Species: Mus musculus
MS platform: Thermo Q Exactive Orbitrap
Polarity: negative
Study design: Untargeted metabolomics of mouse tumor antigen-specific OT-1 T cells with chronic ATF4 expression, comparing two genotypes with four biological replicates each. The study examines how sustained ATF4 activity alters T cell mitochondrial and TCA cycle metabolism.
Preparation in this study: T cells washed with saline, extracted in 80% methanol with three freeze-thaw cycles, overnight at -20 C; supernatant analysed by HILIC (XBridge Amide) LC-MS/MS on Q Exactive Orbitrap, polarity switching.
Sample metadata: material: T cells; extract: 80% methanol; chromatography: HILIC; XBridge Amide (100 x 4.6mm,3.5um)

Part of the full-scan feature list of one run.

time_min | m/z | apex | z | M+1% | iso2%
3.06 | 434.297 | 3.7e5 | - | - | -
3.06 | 596.527 | 2.9e5 | 1 | 38 | -
3.06 | 416.023 | 2.0e5 | - | - | -
3.06 | 491.324 | 1.3e5 | - | - | -
3.06 | 184.073 | 1.1e5 | - | - | -
3.06 | 309.280 | 1.1e5 | - | - | -
3.06 | 285.134 | 1.1e5 | - | - | -
3.06 | 227.165 | 8.4e4 | - | - | -
3.06 | 295.140 | 6.3e4 | - | - | -
3.06 | 625.508 | 6.3e4 | - | - | -
3.06 | 257.176 | 5.0e4 | - | - | -
3.09 | 299.259 | 4.5e5 | - | - | -
3.09 | 61.988 | 4.2e5 | - | - | -
3.09 | 194.082 | 4.1e5 | - | - | -
3.09 | 303.233 | 4.0e5 | - | - | -
3.09 | 572.483 | 3.4e5 | 1 | 32 | -
3.09 | 130.051 | 3.4e5 | - | - | -
3.09 | 505.339 | 3.0e5 | 1 | 33 | -
3.09 | 210.088 | 2.9e5 | - | - | -
3.09 | 381.241 | 2.6e5 | - | - | -
3.09 | 205.123 | 2.4e5 | - | - | -
3.09 | 225.150 | 2.1e5 | - | - | -
3.09 | 389.292 | 1.5e5 | - | - | -
3.09 | 193.087 | 1.5e5 | - | - | -
3.09 | 88.936 | 1.4e5 | - | - | -
3.09 | 177.040 | 1.3e5 | - | - | -
3.09 | 341.270 | 1.3e5 | - | - | -
3.09 | 365.268 | 1.3e5 | - | - | -
3.09 | 326.111 | 1.1e5 | - | - | -
3.09 | 108.569 | 1.0e5 | - | - | -
3.09 | 319.130 | 9.0e4 | - | - | -
3.09 | 212.104 | 8.8e4 | - | - | -
3.12 | 279.233 | 4.5e5 | - | - | -
3.12 | 267.233 | 4.4e5 | - | - | -
3.12 | 326.270 | 2.5e5 | - | - | -
3.12 | 339.291 | 2.0e5 | - | - | -
3.12 | 195.139 | 1.4e5 | - | - | -
3.12 | 254.803 | 1.3e5 | - | - | -
3.12 | 353.306 | 1.2e5 | - | - | -
3.12 | 379.251 | 1.1e5 | - | - | -
